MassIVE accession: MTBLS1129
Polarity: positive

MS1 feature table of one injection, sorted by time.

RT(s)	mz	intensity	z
20	714.753	1.8e4	-
20	390.949	1.6e4	-
20	730.726	1.6e4	-
20	387.007	1.6e4	-
20	444.798	1.5e4	-
20	260.899	1.3e4	-
20	219.083	1.3e4	-
20	614.816	1.2e4	-
20	171.148	1.1e4	-
20	367.963	8.3e3	-
20	612.890	6.9e3	-
20	106.949	6.3e3	-
20	603.877	4.7e3	-
20	392.947	4.3e3	-
20	151.950	3.1e4	-
20	253.030	2.2e4	-
20	402.982	1.6e4	-
20	319.020	7.5e3	-
20	197.100	6.1e3	-
20	179.089	4.7e3	-
21	196.877	2.8e4	-
21	213.074	2.4e4	-
21	214.849	8.4e3	-
21	156.884	8.1e3	-
21	300.971	4.7e3	-
21	217.937	2.2e4	-
21	203.933	1.2e4	-
21	180.903	8.4e3	-
21	157.108	5.8e3	-
21	191.039	5.8e3	-
21	246.180	5.2e3	-
21	110.070	3.1e4	-
21	278.987	2.5e4	-
21	137.071	2.2e4	-
21	185.959	2.0e4	-
21	399.146	2.0e4	-
21	369.029	1.7e4	-
21	162.953	1.6e4	-
21	169.985	1.5e4	-
21	189.134	1.1e4	-
21	290.145	9.1e3	-
21	353.053	7.5e3	-
21	321.893	6.8e3	-
21	305.919	5.3e3	-
21	151.046	4.9e3	-
21	341.989	3.8e3	-
21	140.067	3.6e3	-
22	367.139	1.7e4	-
22	124.999	1.3e4	-
22	358.125	1.1e4	-
22	430.009	1.0e4	-
22	446.010	1.0e4	-
22	320.976	9.3e3	-
22	336.949	7.5e3	-
22	326.978	7.5e3	-
22	336.142	6.6e3	-
22	402.968	4.9e3	-
22	333.184	4.2e3	-
22	373.029	3.8e3	-
22	592.991	3.6e3	-
22	431.241	3.6e3	-
22	442.007	3.5e3	-
22	159.076	2.3e4	-
22	279.192	2.2e4	-
22	298.994	2.1e4	-
22	283.020	2.0e4	-
22	102.054	1.2e4	-
22	126.021	1.2e4	-
22	276.157	9.4e3	-
22	340.023	9.4e3	-
22	565.027	6.3e3	-
22	103.038	5.9e3	-
22	371.994	5.8e3	-
22	533.083	4.7e3	-
22	529.074	4.6e3	-
22	425.006	3.8e3	-
22	377.978	3.8e3	-
22	293.019	3.8e3	-
22	142.025	3.7e3	-
22	365.106	2.6e4	-
22	344.085	2.0e4	-
22	235.166	1.1e4	-
22	255.065	1.0e4	-
22	324.052	8.4e3	-
22	549.053	8.0e3	-
22	253.007	5.4e3	-
22	221.187	5.4e3	-
22	80.972	3.7e3	-
22	114.065	2.4e4	-
22	334.035	8.7e3	-
22	170.035	7.8e3	-
22	381.961	6.2e3	-
22	83.059	3.5e3	-
23	132.345	2.6e4	-
23	287.551	1.6e4	-
23	332.096	1.3e4	-
23	269.234	1.0e4	-
23	138.054	1.0e4	-
23	292.104	7.7e3	-
23	205.081	7.2e3	-
23	543.136	4.9e3	-
23	429.105	4.2e3	-
23	310.115	3.6e3	-
23	244.078	1.1e4	-
23	228.978	7.8e3	-
23	329.192	4.9e3	-
23	260.053	4.9e3	-
23	488.259	4.8e3	-
23	391.148	4.5e3	-
23	245.077	3.9e3	-
23	568.185	3.6e3	-
23	705.191	1.8e4	1
23	362.013	1.7e4	-
23	346.036	1.2e4	-
23	102.090	1.2e4	-
23	689.216	1.1e4	1
23	363.188	8.6e3	-
23	473.119	7.6e3	-
23	867.249	7.2e3	-
23	546.303	6.8e3	-
23	851.274	6.4e3	-
23	369.251	6.3e3	1
23	230.094	6.3e3	-
23	317.192	5.7e3	-
23	403.087	5.7e3	-
23	314.085	5.3e3	-
23	512.201	5.3e3	-
23	542.368	5.1e3	-
23	305.206	4.9e3	-
23	366.139	4.7e3	-
23	374.219	4.6e3	-
23	658.262	3.9e3	-
23	295.996	3.6e3	-
23	386.027	3.6e3	-
24	263.015	2.6e4	-
24	136.061	2.5e4	-
24	112.050	2.3e4	-
24	361.184	2.2e4	1
24	327.068	1.6e4	1
24	324.058	1.4e4	-
24	176.036	1.3e4	-
24	178.087	9.2e3	-
24	416.226	8.5e3	-
24	330.055	7.9e3	-
24	360.225	7.5e3	-
24	371.057	7.4e3	-
24	315.058	5.8e3	-
24	349.071	5.6e3	1
24	386.242	5.3e3	-
24	560.282	5.0e3	-
24	375.223	4.9e3	-
24	385.129	4.4e3	-
24	311.968	4.3e3	-
24	541.302	3.6e3	-
24	332.889	3.5e3	-
24	277.103	2.9e4	-
24	172.132	2.5e4	-
24	186.111	1.8e4	-
24	192.159	1.5e4	-
24	238.039	1.1e4	-
24	166.086	8.3e3	-
24	272.173	6.6e3	-
24	194.047	4.7e3	-
24	405.210	1.7e4	1
24	192.032	6.7e3	-
24	234.908	5.6e3	-
24	207.986	5.1e3	-
24	223.965	5.0e3	-
25	275.936	8.4e3	-
25	316.995	1.0e4	-
25	176.122	7.7e3	-
25	270.952	1.0e4	-
25	229.152	6.7e3	-
25	254.007	3.7e3	-
26	147.111	4.2e3	-
26	136.930	3.1e4	-
26	292.199	1.2e4	1
26	193.930	1.0e4	-
26	139.531	4.8e3	-
26	161.979	1.0e4	-
26	204.995	8.2e3	-
26	179.990	5.6e3	-
26	130.524	4.8e3	-
27	236.070	1.3e4	-
27	195.968	2.4e4	-
27	169.035	3.6e3	-
27	257.148	5.2e3	-
27	196.985	3.7e3	-
27	630.072	3.7e3	1
28	249.046	3.6e3	-
28	218.983	1.4e4	-
28	646.039	1.0e4	1
29	172.975	6.6e3	-
29	232.013	4.8e3	-
29	151.036	3.8e3	-
30	218.151	5.2e3	-
30	160.986	3.8e3	-
30	128.949	1.6e4	-
30	123.039	4.7e3	-
30	112.005	4.3e3	-
30	176.037	3.6e3	-
31	156.041	2.0e4	-
31	146.027	9.1e3	-
31	192.031	7.8e3	-
31	165.046	3.5e3	-
31	159.968	6.4e3	-
31	236.995	3.8e3	-
31	88.952	2.7e4	-
31	140.999	2.0e4	-
31	77.038	1.7e4	-
31	273.955	1.7e4	-
31	88.020	1.0e4	-
31	280.095	7.8e3	-
31	375.214	5.7e3	-
32	277.103	2.7e4	1
32	136.062	1.6e4	-
32	188.127	1.4e4	-
32	167.012	6.1e3	-
32	182.986	3.8e3	-
32	185.023	3.5e3	-
32	202.037	1.1e4	-
32	653.100	4.4e3	-
32	196.986	1.4e4	-
32	346.035	6.9e3	-
32	210.019	5.9e3	-
32	434.117	5.8e3	2
32	273.653	3.7e3	-
32	178.089	3.5e3	-
33	112.050	2.9e4	-
33	327.063	2.3e4	-
33	205.100	2.2e4	-
33	172.132	1.7e4	-
33	361.182	1.7e4	1
33	324.057	1.2e4	-
33	189.123	7.9e3	-
33	263.012	7.7e3	-
33	368.991	6.8e3	-
33	515.142	5.6e3	2
33	304.159	3.5e3	-
33	124.039	1.3e4	-
33	192.159	1.2e4	1
33	362.009	5.2e3	-
33	152.002	3.2e4	1
33	170.012	2.9e4	1
33	110.975	2.5e4	-
33	136.023	2.0e4	-
33	236.070	1.7e4	-
33	166.085	5.9e3	-
33	206.033	5.3e3	-
33	185.027	4.0e3	-
33	161.011	3.8e3	-
33	459.005	3.5e3	-
34	226.961	3.1e4	-
34	309.049	1.8e4	1
34	173.010	7.9e3	-
34	154.035	7.9e3	-
34	260.043	6.6e3	-
34	297.012	6.4e3	-
34	316.989	6.3e3	-
34	249.046	6.2e3	1
34	244.971	5.4e3	-
34	252.988	5.0e3	-
34	160.019	5.0e3	-
34	146.996	4.6e3	-
34	183.006	4.4e3	-
34	365.007	4.2e3	-
34	180.543	4.1e3	-
34	293.073	4.1e3	-
34	315.021	4.1e3	-
34	188.023	2.5e4	-
34	346.996	1.8e4	-
34	393.000	6.4e3	-
34	145.048	5.9e3	-
34	158.505	5.3e3	-
34	167.510	4.3e3	-
34	377.023	4.2e3	-
34	211.037	4.0e3	-
34	134.117	1.2e4	-
34	262.060	5.8e3	-
34	302.968	8.7e3	-
35	135.027	5.8e3	-
35	96.044	5.3e3	-
35	324.044	1.5e4	1
35	439.007	3.9e3	-
35	283.034	3.8e3	-
36	401.060	7.3e3	-
36	288.028	7.1e3	-
36	300.006	6.4e3	-
36	272.967	2.8e4	-
36	374.025	2.8e4	1
36	205.021	2.7e4	1
36	193.003	2.7e4	-
36	311.030	2.7e4	1
36	409.001	2.7e4	-
36	237.989	2.1e4	-
36	295.062	1.4e4	-
36	236.970	1.2e4	-
36	120.019	1.1e4	-
36	108.513	9.5e3	-
36	140.067	8.8e3	-
36	94.040	7.5e3	-
36	341.057	7.4e3	1
36	292.001	7.3e3	2
36	88.000	5.6e3	-
36	327.003	5.6e3	-
36	316.010	5.2e3	-
36	177.025	4.0e3	-
36	165.025	3.9e3	-
36	208.973	3.9e3	-
36	290.975	3.8e3	-
36	156.020	1.4e4	2
36	117.518	1.3e4	-
36	216.017	5.5e3	-
36	481.014	5.0e3	-
36	393.015	3.9e3	-
37	499.027	1.7e4	-
37	97.005	4.3e3	-
37	597.001	3.6e3	-
38	362.992	5.7e3	-
38	258.943	4.6e3	-
38	213.015	8.4e3	-
38	422.025	7.3e3	-
38	188.022	4.0e3	-
38	453.017	3.6e3	-
38	404.014	1.5e4	-
38	347.023	1.5e4	-
38	390.985	5.5e3	-
38	460.963	4.6e3	-
38	258.946	4.5e3	-
38	381.000	3.9e3	-
39	229.152	1.4e4	-
39	218.980	5.1e3	-
39	277.028	3.6e3	-
39	110.008	2.1e4	-
39	139.987	4.8e3	-
40	247.041	5.9e3	-
40	282.119	1.7e4	-
40	150.076	5.4e3	-
41	405.208	2.0e4	1
41	172.017	4.7e3	-
41	296.029	3.8e3	-
41	203.033	3.5e3	-
41	255.006	7.4e3	-
41	288.962	7.0e3	-
41	158.153	5.5e3	-
41	209.021	5.3e3	-
41	343.020	4.9e3	-
41	257.059	4.2e3	-
41	110.034	2.2e4	-
41	232.013	1.2e4	-
41	202.516	9.0e3	-
41	278.024	6.2e3	-
41	167.996	6.2e3	-
41	125.516	5.2e3	-
41	366.031	4.5e3	-
41	116.511	4.2e3	-
41	267.039	4.1e3	-
41	297.037	4.0e3	-
42	269.529	1.3e4	2
42	250.093	1.2e4	-
42	273.038	8.6e3	-
42	320.029	7.4e3	-
42	258.031	7.0e3	-
42	278.020	6.5e3	-
42	84.044	6.0e3	-
42	227.035	5.9e3	-
42	198.023	4.9e3	-
42	366.036	4.4e3	-
42	91.019	3.5e3	-
42	239.050	3.6e3	-
42	241.153	1.6e4	1
42	223.032	1.3e4	2
42	370.050	6.1e3	-
44	220.999	3.7e3	-
44	227.066	5.0e3	-
45	218.977	5.2e3	-
45	128.951	1.9e4	-
45	182.984	4.3e3	-
46	255.942	5.5e3	-
46	316.053	5.7e3	-
46	257.979	4.1e3	-
47	203.035	6.3e3	-
47	118.122	6.7e3	-
48	206.047	1.1e4	-
48	141.959	3.1e4	-
49	218.980	4.9e3	-
49	241.979	3.9e3	-
50	218.151	6.3e3	-
50	203.008	1.1e4	-
50	181.025	7.5e3	-
50	310.000	3.8e3	-
50	313.051	9.4e3	1
50	346.019	6.3e3	-
50	380.996	5.4e3	-
50	277.032	3.6e3	-
51	364.063	1.5e4	-
51	210.018	5.3e3	-
51	135.029	4.8e3	-
51	192.007	5.6e3	-
51	291.987	5.4e3	-
